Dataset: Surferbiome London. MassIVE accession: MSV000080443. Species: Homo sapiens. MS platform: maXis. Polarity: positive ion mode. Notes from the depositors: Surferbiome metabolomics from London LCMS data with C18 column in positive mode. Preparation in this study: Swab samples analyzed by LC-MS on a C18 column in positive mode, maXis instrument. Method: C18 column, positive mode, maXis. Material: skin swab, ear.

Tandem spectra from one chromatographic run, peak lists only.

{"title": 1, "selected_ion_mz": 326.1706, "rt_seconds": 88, "peak_list": [[105.0366, 21], [110.0734, 28], [111.0823, 14], [113.0731, 16], [114.0943, 19], [118.0888, 18], [121.9914, 6], [124.0880, 12], [138.1061, 13], [149.0879, 16], [156.0779, 54], [168.0873, 20], [176.0921, 9], [183.0339, 19], [185.1105, 20], [195.0972, 15], [200.0708, 21], [212.0631, 15], [224.9706, 16], [228.0701, 15], [236.1805, 12], [239.1223, 8], [263.1677, 12], [264.1102, 17], [264.1812, 11], [265.1806, 12], [268.0661, 19], [276.1654, 19], [282.1804, 23], [284.0735, 11], [300.1214, 14], [301.0727, 16], [310.1389, 13], [316.0975, 14], [316.1965, 15], [326.1736, 100]]}

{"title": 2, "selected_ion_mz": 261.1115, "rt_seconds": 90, "peak_list": [[90.0518, 8], [95.0485, 7], [99.9891, 8], [107.0487, 8], [113.0583, 6], [115.0773, 6], [126.0535, 6], [132.1058, 7], [132.1241, 7], [143.1053, 17], [157.1080, 9], [160.0744, 9], [166.0855, 9], [183.0968, 10], [189.1266, 8], [191.1110, 7], [192.9788, 7], [209.1163, 8], [209.1550, 11], [211.0654, 12], [215.0288, 9], [221.0904, 10], [225.1136, 7], [225.1459, 26], [226.1527, 7], [227.1690, 7], [229.9561, 9], [233.1079, 6], [234.0831, 8], [235.1001, 6], [237.0670, 10], [240.1068, 8], [242.1379, 6], [243.0575, 8], [245.0935, 10], [261.1121, 100]]}

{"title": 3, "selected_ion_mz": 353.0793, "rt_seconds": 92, "peak_list": [[111.0719, 48], [114.0923, 33], [120.0895, 76], [121.0712, 52], [136.0767, 43], [138.1296, 40], [143.1222, 47], [145.0478, 36], [155.0693, 35], [157.0858, 41], [167.0915, 39], [168.0797, 46], [183.0018, 34], [195.0974, 42], [200.0710, 33], [201.1156, 38], [224.0981, 43], [232.0957, 38], [233.0810, 39], [235.0974, 37], [239.0611, 40], [239.1318, 36], [249.0258, 43], [249.1890, 41], [253.0510, 36], [261.1017, 42], [275.1195, 43], [291.0617, 30], [313.0622, 38], [329.0357, 39], [334.1286, 34], [335.1275, 52], [340.9177, 35], [351.1194, 30], [351.1641, 36], [353.0823, 100]]}

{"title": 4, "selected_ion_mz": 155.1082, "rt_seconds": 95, "peak_list": [[92.0551, 24], [95.0486, 18], [95.0893, 22], [101.0615, 23], [108.0508, 28], [109.0681, 24], [109.0968, 17], [110.0727, 21], [111.0460, 28], [113.0585, 20], [116.0241, 27], [119.0889, 20], [137.0605, 35], [139.0798, 22], [145.0335, 6], [155.1069, 100]]}

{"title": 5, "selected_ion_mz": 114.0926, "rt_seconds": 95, "peak_list": [[75.8784, 3], [91.9692, 3], [95.0873, 8], [96.0804, 8], [97.0645, 5], [97.1002, 9], [114.0929, 100]]}

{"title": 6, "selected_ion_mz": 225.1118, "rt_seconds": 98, "peak_list": [[86.0861, 16], [99.0491, 17], [99.0788, 14], [105.0329, 26], [120.1018, 15], [121.1038, 14], [123.0836, 29], [125.0624, 15], [127.1133, 40], [139.1130, 15], [149.0054, 15], [149.0588, 38], [149.0867, 20], [154.0805, 13], [155.0543, 17], [165.0559, 16], [165.0923, 15], [165.8807, 13], [166.1394, 15], [167.0701, 18], [167.1042, 16], [169.0603, 15], [181.0999, 17], [183.0285, 14], [190.1341, 15], [191.0672, 30], [195.1083, 14], [197.1517, 14], [207.0704, 17], [207.1104, 16], [207.1448, 22], [208.1473, 15], [209.1176, 22], [209.1523, 24], [215.0232, 14], [225.1116, 100]]}

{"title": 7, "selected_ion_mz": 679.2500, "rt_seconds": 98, "peak_list": [[137.0616, 5], [150.0629, 5], [201.9055, 5], [204.9847, 4], [226.0722, 5], [243.0949, 4], [258.9794, 4], [259.0434, 4], [286.9286, 4], [305.0801, 4], [315.0986, 5], [335.1866, 4], [337.1066, 66], [337.1489, 8], [338.1068, 16], [339.1100, 9], [353.2829, 4], [365.1373, 100], [365.1796, 7], [365.1863, 13], [365.2202, 4], [366.1407, 34], [380.2972, 4], [392.1063, 4], [405.0356, 4], [409.0220, 4], [421.1106, 6], [434.0625, 4], [455.0722, 6], [475.0392, 5], [475.1302, 4], [483.1364, 4], [483.9888, 4], [506.9967, 6], [536.2455, 4], [540.7153, 6]]}

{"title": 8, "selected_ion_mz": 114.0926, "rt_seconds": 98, "peak_list": [[85.0673, 6], [96.0473, 10], [97.0680, 26], [114.0932, 100]]}

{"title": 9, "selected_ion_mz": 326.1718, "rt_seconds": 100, "peak_list": [[105.0325, 23], [107.0982, 12], [110.0790, 16], [111.0740, 13], [111.1180, 12], [115.0987, 11], [118.0913, 12], [124.0928, 15], [127.1115, 12], [129.0688, 12], [132.1014, 11], [137.1058, 16], [149.0637, 13], [150.0605, 13], [151.0874, 13], [152.1007, 15], [155.1732, 14], [156.0784, 37], [157.0808, 19], [158.0914, 12], [166.1164, 15], [180.0822, 13], [183.0581, 14], [184.1113, 19], [195.0473, 19], [203.1163, 14], [209.1655, 14], [242.0145, 13], [250.0871, 13], [264.1730, 15], [265.1515, 17], [279.2330, 14], [282.1882, 13], [293.1816, 13], [299.1546, 14], [326.1718, 100]]}

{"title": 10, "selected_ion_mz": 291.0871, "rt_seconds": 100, "peak_list": [[81.0458, 23], [120.0825, 22], [123.0465, 61], [124.0353, 24], [124.0530, 25], [139.0400, 100], [147.0412, 25], [154.9999, 21], [157.0683, 20], [159.0777, 25], [159.0953, 41], [161.0630, 47], [163.1120, 23], [165.0557, 31], [166.0739, 26], [170.0621, 21], [179.0726, 22], [181.0480, 22], [181.1188, 20], [182.0590, 20], [183.0823, 23], [188.0742, 44], [199.0992, 20], [205.1057, 33], [207.0604, 30], [208.0700, 20], [217.1447, 24], [218.0801, 23], [221.0167, 22], [225.0840, 22], [227.2274, 21], [237.1530, 20], [244.0287, 22], [259.1234, 20], [289.1046, 22], [291.0865, 79]]}

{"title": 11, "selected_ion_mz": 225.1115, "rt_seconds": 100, "peak_list": [[99.0175, 35], [99.0472, 30], [99.0769, 28], [105.0355, 62], [105.0712, 30], [109.1050, 29], [111.0782, 36], [123.0798, 27], [125.0980, 50], [127.1138, 33], [131.0980, 25], [135.0836, 41], [135.1460, 24], [141.0772, 32], [143.0746, 37], [149.0600, 27], [151.0825, 25], [153.0903, 32], [165.1264, 28], [167.1094, 30], [169.1224, 33], [179.0938, 31], [179.1041, 29], [180.0049, 35], [180.1489, 29], [183.0043, 34], [189.1296, 26], [203.0625, 26], [204.0437, 29], [207.0962, 25], [207.1363, 43], [207.1792, 24], [209.0798, 25], [209.1524, 46], [210.0330, 32], [225.1136, 100]]}

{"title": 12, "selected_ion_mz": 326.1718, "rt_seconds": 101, "peak_list": [[85.0307, 17], [93.0706, 15], [95.0626, 23], [97.0689, 16], [105.0713, 14], [110.0686, 15], [114.0922, 14], [122.0727, 14], [124.0840, 14], [142.0469, 16], [149.0613, 18], [152.0688, 17], [152.0933, 17], [153.0927, 17], [159.0627, 15], [163.1120, 30], [164.0782, 16], [167.1197, 15], [169.0888, 18], [175.0521, 16], [209.0921, 23], [215.0262, 14], [247.0721, 18], [250.0620, 19], [264.0554, 15], [264.1698, 25], [282.1805, 14], [293.1783, 14], [295.0840, 20], [307.1322, 15], [309.1526, 19], [309.1771, 16], [313.6955, 19], [314.6609, 20], [324.1782, 18], [326.1729, 100]]}

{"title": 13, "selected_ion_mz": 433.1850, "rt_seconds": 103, "peak_list": [[118.0964, 15], [123.0476, 12], [138.0641, 9], [143.0769, 12], [149.0616, 9], [163.0815, 19], [183.0366, 9], [186.7858, 8], [189.1295, 12], [192.1046, 11], [203.0936, 10], [209.0949, 13], [211.0907, 10], [211.9706, 8], [213.1269, 9], [217.0992, 12], [218.1418, 8], [219.0735, 10], [223.0927, 22], [223.1258, 8], [225.1115, 21], [226.1110, 8], [232.0501, 11], [233.0798, 100], [233.1212, 12], [234.0809, 26], [234.1693, 8], [235.0851, 10], [236.0644, 8], [249.0790, 10], [261.1079, 9], [319.0023, 8], [347.1189, 10], [360.0969, 11], [390.1328, 8], [395.2103, 8]]}

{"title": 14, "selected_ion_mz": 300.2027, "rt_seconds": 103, "peak_list": [[95.0505, 37], [95.0912, 39], [101.0654, 32], [105.0341, 47], [113.0774, 38], [123.0454, 48], [130.0531, 44], [133.0994, 40], [143.0888, 36], [149.0589, 34], [151.1094, 36], [163.0815, 38], [167.0708, 31], [179.0912, 40], [183.1065, 29], [191.1002, 37], [208.9454, 31], [209.0604, 29], [213.1095, 34], [214.1060, 33], [216.9865, 36], [240.0609, 37], [243.0856, 43], [247.1314, 35], [255.0659, 39], [258.2697, 47], [263.1355, 34], [267.1539, 55], [272.1139, 37], [273.1051, 39], [281.1162, 33], [282.0803, 35], [283.1761, 100], [283.3270, 31], [284.1747, 47], [298.1561, 39]]}

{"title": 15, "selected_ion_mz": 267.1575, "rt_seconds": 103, "peak_list": [[93.0724, 50], [101.0594, 38], [113.9627, 37], [115.1137, 44], [121.0339, 43], [121.0711, 35], [123.0785, 41], [132.0991, 44], [135.1229, 39], [139.0542, 43], [139.0750, 54], [156.0758, 46], [166.0472, 38], [171.1162, 48], [178.1003, 50], [180.0742, 39], [181.1241, 42], [188.1248, 50], [190.1287, 43], [191.1085, 38], [198.7992, 46], [203.0568, 40], [203.1701, 40], [214.1205, 40], [215.1311, 38], [231.1019, 38], [231.1365, 39], [231.1597, 46], [243.0267, 42], [243.1631, 46], [248.0823, 55], [248.2295, 49], [249.1426, 43], [250.1436, 45], [265.1515, 53], [267.1552, 100]]}

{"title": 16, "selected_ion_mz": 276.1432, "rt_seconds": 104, "peak_list": [[95.0505, 24], [105.0396, 23], [112.0734, 26], [116.0349, 100], [132.0683, 30], [143.0722, 19], [149.0612, 22], [154.1373, 22], [162.0406, 72], [163.0459, 22], [165.1263, 21], [175.0836, 18], [177.0011, 22], [179.0885, 25], [183.0608, 25], [191.0821, 21], [205.0972, 48], [215.0815, 19], [218.1149, 21], [221.1171, 22], [223.1324, 30], [228.1181, 29], [230.1503, 27], [231.0488, 28], [231.1407, 22], [233.1377, 24], [239.0025, 19], [239.0947, 23], [241.0659, 21], [243.1041, 19], [245.0732, 21], [257.2417, 20], [258.1606, 22], [259.1617, 20], [267.0484, 22], [276.1444, 89]]}

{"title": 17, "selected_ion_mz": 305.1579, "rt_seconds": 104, "peak_list": [[94.0396, 17], [107.0467, 12], [107.0920, 13], [109.0656, 16], [121.0688, 15], [123.0454, 15], [129.1027, 20], [137.0605, 58], [138.0627, 18], [149.9338, 20], [153.0681, 13], [165.0905, 16], [167.0708, 22], [171.0225, 14], [175.1021, 16], [182.0589, 15], [182.1179, 14], [199.0739, 16], [208.0699, 24], [211.1378, 13], [213.0804, 15], [214.1467, 15], [215.0552, 18], [221.0728, 14], [242.1412, 13], [247.0813, 16], [249.1040, 15], [253.1393, 13], [268.0271, 16], [270.1107, 14], [271.1179, 18], [273.1149, 12], [285.1568, 17], [286.1084, 21], [303.1042, 17], [305.1589, 100]]}

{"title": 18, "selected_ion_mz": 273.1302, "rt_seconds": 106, "peak_list": [[97.0257, 57], [105.0711, 41], [107.0549, 91], [110.0705, 42], [123.0078, 48], [125.0979, 52], [137.0601, 100], [137.8562, 36], [147.0801, 43], [148.9786, 57], [149.0563, 57], [153.0926, 52], [160.0242, 50], [170.0464, 38], [171.0692, 36], [174.0801, 89], [181.1159, 64], [183.1001, 56], [195.1026, 60], [201.0955, 45], [210.1250, 52], [215.0900, 48], [215.1338, 56], [228.1570, 47], [229.1159, 48], [237.1097, 43], [237.1467, 47], [243.1040, 39], [254.1744, 52], [255.1387, 59], [257.1494, 42], [262.0819, 57], [262.1430, 55], [262.9193, 44], [265.0898, 39], [273.1280, 55]]}

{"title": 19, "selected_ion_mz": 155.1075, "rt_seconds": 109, "peak_list": [[85.0310, 53], [95.0505, 37], [95.0884, 42], [96.0454, 30], [96.0785, 44], [98.0664, 42], [109.0656, 45], [110.0754, 38], [111.0803, 45], [112.0419, 40], [113.0584, 31], [119.0888, 35], [127.0712, 39], [127.1160, 33], [137.0576, 39], [137.0965, 67], [140.0473, 40], [140.9521, 37], [143.0556, 51], [155.1090, 100]]}

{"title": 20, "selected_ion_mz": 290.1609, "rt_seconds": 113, "peak_list": [[112.0377, 19], [113.0415, 21], [123.0463, 43], [129.1366, 19], [130.0528, 41], [139.0405, 100], [139.0645, 20], [139.1149, 19], [147.0623, 23], [153.0583, 20], [156.1082, 19], [158.0497, 22], [161.0602, 41], [163.0384, 19], [165.0551, 25], [165.0907, 19], [167.0709, 40], [169.0863, 20], [176.0585, 59], [178.9770, 19], [179.0735, 21], [181.0653, 21], [182.1208, 25], [188.9848, 26], [203.1674, 32], [207.0675, 30], [209.1509, 20], [231.0701, 20], [237.1225, 19], [245.1570, 20], [256.9968, 19], [263.0840, 19], [273.0735, 31], [275.1623, 20], [288.1996, 20], [290.1606, 33]]}

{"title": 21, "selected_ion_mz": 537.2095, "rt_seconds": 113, "peak_list": [[105.0366, 12], [114.0540, 12], [115.1095, 13], [137.0614, 10], [147.0706, 11], [155.9567, 11], [163.0790, 14], [185.0593, 11], [189.0914, 9], [211.1582, 9], [216.1149, 9], [225.1109, 35], [239.0856, 10], [241.1093, 10], [265.0934, 10], [268.1184, 13], [277.0914, 11], [277.1542, 12], [280.1241, 10], [282.0838, 11], [297.1247, 11], [308.1574, 10], [311.1271, 10], [319.1516, 9], [324.1499, 9], [337.1053, 100], [337.2060, 11], [338.1113, 34], [347.1747, 9], [365.1392, 10], [366.1351, 9], [457.1825, 10], [500.1941, 12], [508.4169, 11], [510.2248, 11], [521.0536, 10]]}

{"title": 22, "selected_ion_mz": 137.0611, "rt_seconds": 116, "peak_list": [[81.0725, 8], [86.8736, 7], [88.0074, 6], [91.0582, 9], [94.0434, 11], [109.0655, 7], [109.1029, 10], [111.0844, 10], [119.0540, 9], [122.0419, 11], [137.0617, 100]]}

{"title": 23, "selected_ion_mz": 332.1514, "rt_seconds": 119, "peak_list": [[105.0354, 7], [137.0629, 11], [149.0617, 100], [150.0647, 16], [167.0717, 9], [303.1245, 4], [315.1276, 4]]}

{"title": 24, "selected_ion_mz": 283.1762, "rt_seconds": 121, "peak_list": [[89.0610, 43], [104.1360, 21], [116.0733, 25], [120.1106, 22], [133.0883, 72], [137.0663, 21], [139.0751, 20], [146.0262, 21], [151.1168, 23], [161.0949, 21], [167.0324, 21], [173.0982, 37], [177.1147, 25], [186.1154, 21], [186.9843, 20], [191.0976, 20], [194.1157, 23], [195.1269, 23], [197.0291, 22], [215.1604, 26], [220.1164, 22], [223.0992, 26], [239.1594, 24], [241.1433, 21], [243.1446, 28], [251.0847, 25], [252.0968, 25], [252.1284, 23], [253.0161, 23], [253.0840, 52], [260.1646, 20], [265.1404, 32], [267.1266, 23], [270.0656, 22], [271.0847, 24], [283.1761, 100]]}

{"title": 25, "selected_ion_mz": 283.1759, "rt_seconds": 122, "peak_list": [[85.0655, 10], [89.0610, 25], [95.0893, 9], [108.0859, 9], [116.0690, 9], [121.0274, 10], [121.0995, 8], [123.0448, 8], [125.0224, 12], [127.0466, 11], [127.0622, 8], [133.0869, 54], [134.0903, 12], [161.1021, 11], [167.0606, 10], [174.8129, 9], [177.1145, 28], [178.1163, 9], [180.0556, 11], [190.0438, 12], [195.1235, 13], [197.8586, 10], [205.0445, 8], [209.1180, 8], [215.8870, 10], [223.0903, 9], [225.0989, 11], [239.1512, 9], [239.1778, 9], [247.2345, 9], [253.0097, 9], [264.1782, 10], [265.1386, 9], [266.0619, 9], [272.1009, 9], [283.1767, 100]]}

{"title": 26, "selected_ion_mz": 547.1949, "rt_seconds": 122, "peak_list": [[105.0346, 3], [129.1027, 3], [137.0605, 3], [148.0666, 3], [149.0590, 3], [192.1019, 3], [200.0231, 3], [213.1153, 3], [230.0710, 3], [232.1228, 3], [233.0796, 17], [234.0800, 4], [249.0790, 3], [260.1389, 3], [261.1080, 3], [262.1015, 3], [263.1162, 2], [272.0451, 3], [273.0329, 3], [283.1564, 5], [285.1099, 3], [289.0810, 3], [305.1601, 3], [312.1580, 2], [314.1216, 3], [331.2025, 3], [337.1066, 100], [337.1662, 4], [338.1083, 14], [339.1100, 5], [340.1179, 4], [371.0850, 3], [415.8893, 4], [501.1370, 3], [519.9152, 3], [530.1912, 3]]}

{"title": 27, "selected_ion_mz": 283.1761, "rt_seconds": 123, "peak_list": [[89.0619, 39], [95.0870, 22], [97.0806, 25], [99.0392, 26], [105.0671, 25], [114.0688, 35], [123.0806, 26], [129.1004, 25], [133.0867, 56], [134.0735, 22], [134.1333, 25], [137.0628, 24], [147.0777, 21], [149.0579, 23], [151.0726, 22], [159.0028, 22], [163.0586, 27], [173.1190, 23], [177.0936, 24], [177.1164, 26], [180.9902, 23], [185.0948, 23], [185.1538, 25], [186.0827, 25], [190.0984, 27], [201.1294, 28], [202.0664, 22], [203.0710, 25], [209.0647, 24], [225.0987, 22], [247.1344, 25], [253.0633, 26], [253.0908, 34], [263.0902, 23], [265.1377, 34], [283.1741, 100]]}

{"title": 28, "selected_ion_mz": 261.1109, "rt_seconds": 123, "peak_list": [[76.0370, 13], [83.0534, 12], [91.0526, 12], [107.0837, 16], [109.0635, 13], [111.0823, 13], [112.0839, 13], [116.0723, 24], [118.0535, 31], [123.1182, 15], [126.1183, 13], [133.1035, 41], [137.0592, 12], [146.0444, 100], [167.1119, 27], [178.1109, 15], [181.0839, 14], [184.1030, 20], [185.1267, 15], [207.1361, 21], [209.1185, 42], [209.1621, 14], [215.0843, 13], [215.1660, 13], [217.1006, 14], [217.1328, 13], [226.1471, 23], [227.1299, 21], [237.1590, 13], [239.1315, 14], [242.1434, 19], [244.1566, 24], [245.1521, 21], [247.9883, 14], [259.0049, 15], [261.1108, 87]]}

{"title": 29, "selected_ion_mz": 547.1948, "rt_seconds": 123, "peak_list": [[91.0526, 4], [137.0592, 4], [153.0557, 5], [163.0818, 4], [181.0518, 4], [182.0562, 4], [199.1103, 4], [204.1203, 6], [218.1398, 6], [219.1469, 6], [233.0775, 31], [234.0799, 9], [257.2547, 5], [263.1012, 4], [267.1555, 4], [285.1690, 5], [295.1200, 4], [305.1425, 4], [308.1431, 4], [315.1227, 5], [327.1377, 4], [328.2003, 4], [329.1398, 4], [337.1062, 100], [337.1677, 6], [338.1103, 26], [339.1028, 5], [353.1707, 4], [362.2236, 4], [366.1195, 5], [374.0930, 4], [398.7271, 4], [412.6885, 4], [451.6775, 5], [487.1819, 5], [538.2357, 4]]}

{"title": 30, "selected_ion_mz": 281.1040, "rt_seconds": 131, "peak_list": [[78.9620, 22], [87.0442, 22], [110.9777, 23], [121.0514, 26], [140.9899, 25], [147.0803, 25], [149.0201, 22], [153.0879, 23], [158.9950, 23], [165.0115, 22], [177.1282, 25], [185.0795, 36], [187.0740, 22], [190.0740, 31], [191.0893, 23], [197.0514, 26], [199.1245, 22], [204.0722, 31], [219.0177, 38], [221.0405, 30], [221.0844, 31], [223.0547, 24], [233.0809, 24], [234.1454, 39], [250.1092, 24], [251.0973, 39], [252.1095, 26], [259.0597, 74], [259.0803, 49], [261.0297, 26], [263.1015, 25], [264.0928, 22], [268.0711, 100], [278.0750, 27], [279.1501, 30], [281.1053, 31]]}

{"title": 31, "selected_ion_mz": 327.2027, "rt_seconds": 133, "peak_list": [[89.0616, 31], [97.1042, 17], [110.0769, 20], [116.0704, 29], [122.1057, 18], [123.0808, 21], [127.1138, 18], [131.0002, 20], [133.0867, 47], [134.0927, 30], [138.0946, 23], [139.0798, 18], [149.0953, 18], [161.1328, 19], [163.0765, 38], [165.1699, 19], [167.0324, 22], [175.1232, 20], [177.1139, 43], [178.1178, 20], [185.0295, 19], [203.0767, 19], [207.1077, 18], [215.1458, 17], [219.0786, 20], [221.1389, 27], [242.1197, 19], [248.1231, 17], [276.0137, 18], [280.1659, 28], [284.1879, 19], [285.0227, 18], [299.0619, 21], [309.1431, 21], [325.1630, 36], [327.2030, 100]]}

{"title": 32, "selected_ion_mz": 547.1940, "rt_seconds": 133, "peak_list": [[129.1086, 3], [163.0765, 3], [165.0677, 3], [173.1322, 4], [185.0809, 6], [205.1157, 4], [207.0648, 4], [209.0806, 4], [217.1378, 4], [223.1438, 3], [227.0597, 4], [233.0794, 18], [234.0814, 6], [279.1235, 4], [285.0697, 3], [286.1010, 3], [309.1003, 5], [311.1456, 6], [311.2008, 4], [314.1746, 4], [315.2395, 3], [320.1717, 4], [331.1484, 4], [336.2248, 4], [337.1068, 100], [338.1077, 19], [339.1165, 4], [350.1516, 4], [358.1119, 3], [361.1730, 3], [365.1422, 5], [373.1404, 4], [411.1357, 4], [431.1891, 4], [480.1396, 4], [485.2800, 3]]}

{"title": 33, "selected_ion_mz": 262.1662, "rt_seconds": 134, "peak_list": [[86.1008, 30], [99.0828, 35], [105.0691, 34], [109.0655, 28], [116.0706, 52], [123.0826, 57], [123.1203, 35], [133.0995, 51], [135.0859, 39], [137.0638, 31], [140.0792, 45], [142.0752, 33], [146.0468, 31], [151.0762, 59], [151.1131, 35], [156.0832, 33], [160.1047, 38], [163.0764, 37], [169.0845, 34], [183.1256, 31], [185.1294, 32], [195.0639, 32], [198.1490, 55], [201.1125, 30], [209.1199, 30], [216.1673, 45], [221.1141, 31], [226.1432, 66], [227.1600, 46], [233.1444, 30], [243.1214, 48], [243.1570, 31], [244.1554, 78], [245.1400, 46], [250.1530, 30], [262.1670, 100]]}

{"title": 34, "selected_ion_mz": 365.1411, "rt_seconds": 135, "peak_list": [[95.0543, 42], [105.0345, 100], [107.0179, 37], [111.0446, 47], [120.0669, 34], [121.0469, 38], [121.0841, 40], [131.0456, 39], [149.0612, 39], [153.0922, 31], [162.0954, 36], [164.0755, 36], [167.0715, 66], [168.0748, 47], [186.0909, 36], [189.0392, 31], [191.0479, 37], [197.1154, 38], [199.1139, 31], [203.1289, 59], [207.0503, 35], [207.1247, 41], [221.1171, 40], [231.1128, 34], [239.1376, 38], [252.1029, 34], [259.0625, 43], [271.0884, 37], [281.0622, 35], [291.1055, 37], [299.1314, 42], [346.1343, 37], [348.2048, 34], [355.1159, 37], [363.0867, 35], [363.1631, 51]]}

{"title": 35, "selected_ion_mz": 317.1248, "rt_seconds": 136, "peak_list": [[105.0341, 13], [106.0380, 3], [114.1006, 3], [116.0710, 3], [122.8822, 3], [141.0913, 5], [149.0337, 3], [149.0609, 100], [150.0632, 10], [153.0901, 3], [158.0888, 3], [166.0548, 3], [167.0740, 5], [170.0619, 4], [175.1218, 3], [182.0561, 3], [184.0769, 3], [187.1112, 5], [194.0552, 9], [197.0812, 6], [208.0841, 3], [209.0827, 14], [214.0680, 3], [219.1064, 4], [224.0921, 3], [227.0928, 10], [235.1007, 3], [249.0662, 3], [263.0944, 5], [265.1426, 8], [281.1002, 4], [282.1049, 3], [283.1602, 3], [284.1505, 4], [300.1911, 3], [315.2023, 18]]}

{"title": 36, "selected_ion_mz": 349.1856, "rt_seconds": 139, "peak_list": [[88.1120, 15], [97.1022, 14], [130.0531, 14], [133.0650, 15], [135.1160, 15], [136.0859, 16], [136.1230, 15], [139.0830, 15], [154.0646, 14], [164.0425, 16], [171.1032, 15], [175.0784, 16], [177.0937, 17], [181.0546, 16], [185.0811, 27], [185.1133, 18], [186.0891, 17], [189.1196, 15], [211.1247, 17], [224.1337, 14], [230.0710, 14], [234.0834, 16], [246.1368, 16], [261.1626, 13], [279.0603, 13], [288.2029, 14], [295.1967, 14], [296.1902, 21], [303.1405, 16], [312.1833, 18], [314.2025, 21], [315.1753, 18], [331.1795, 21], [333.1456, 19], [333.2989, 16], [349.1840, 100]]}

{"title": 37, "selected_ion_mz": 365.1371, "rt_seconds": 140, "peak_list": [[97.0689, 12], [108.8892, 13], [109.0698, 12], [118.0866, 11], [129.1027, 11], [143.1079, 12], [147.0836, 12], [149.0589, 14], [162.0677, 16], [164.0807, 11], [165.0932, 12], [170.1555, 10], [184.1140, 10], [193.0784, 10], [207.1706, 11], [209.1294, 10], [219.0971, 11], [238.0693, 10], [251.0972, 10], [254.0986, 13], [256.1052, 11], [271.0912, 11], [275.1029, 11], [289.1216, 12], [290.1451, 11], [298.8453, 10], [311.1705, 11], [327.1200, 15], [327.1523, 15], [328.1383, 11], [329.2375, 10], [347.1615, 12], [349.1813, 15], [362.9014, 11], [363.1626, 12], [365.1346, 100]]}

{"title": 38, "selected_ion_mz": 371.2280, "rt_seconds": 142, "peak_list": [[89.0602, 32], [89.0786, 11], [94.0704, 11], [99.0452, 14], [118.8676, 9], [129.1047, 9], [129.1207, 13], [131.0684, 9], [132.1094, 11], [133.0877, 100], [139.0504, 18], [149.0992, 10], [153.0558, 10], [165.0931, 16], [166.0805, 10], [177.1136, 29], [183.0662, 9], [188.0767, 9], [207.1334, 13], [210.0791, 11], [221.1416, 20], [226.0871, 10], [241.0861, 16], [243.0574, 10], [259.0626, 10], [260.1227, 9], [260.1548, 10], [261.1111, 9], [263.1097, 11], [266.1721, 11], [279.0768, 11], [285.0776, 10], [297.1534, 10], [355.1273, 9], [369.1873, 14], [371.2300, 59]]}

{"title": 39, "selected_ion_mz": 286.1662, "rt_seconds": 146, "peak_list": [[85.1021, 4], [99.0788, 5], [107.0488, 10], [108.0527, 4], [121.0412, 8], [126.0562, 9], [128.0702, 6], [135.0859, 7], [139.1289, 4], [139.8218, 4], [141.0535, 4], [144.0642, 13], [151.0806, 5], [154.0608, 7], [158.0788, 7], [165.0905, 7], [167.0710, 21], [172.0613, 100], [173.0659, 7], [191.1072, 6], [195.1022, 7], [206.0847, 4], [209.0862, 4], [211.1011, 10], [213.1143, 16], [213.1490, 7], [223.1359, 4], [224.1633, 5], [239.1684, 5], [240.1632, 8], [241.1616, 6], [249.1492, 4], [267.1532, 5], [269.1497, 5], [284.1497, 5], [286.1662, 58]]}

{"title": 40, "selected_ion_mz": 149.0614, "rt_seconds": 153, "peak_list": [[103.0415, 2], [104.9938, 2], [105.0354, 20], [105.0529, 3], [106.0414, 3], [107.0518, 6], [113.1261, 1], [115.0668, 1], [117.9225, 2], [121.9696, 2], [124.9913, 2], [130.9888, 3], [131.0866, 2], [132.0900, 2], [142.8678, 1], [144.0249, 3], [146.0598, 2], [147.0610, 3], [149.0610, 100]]}
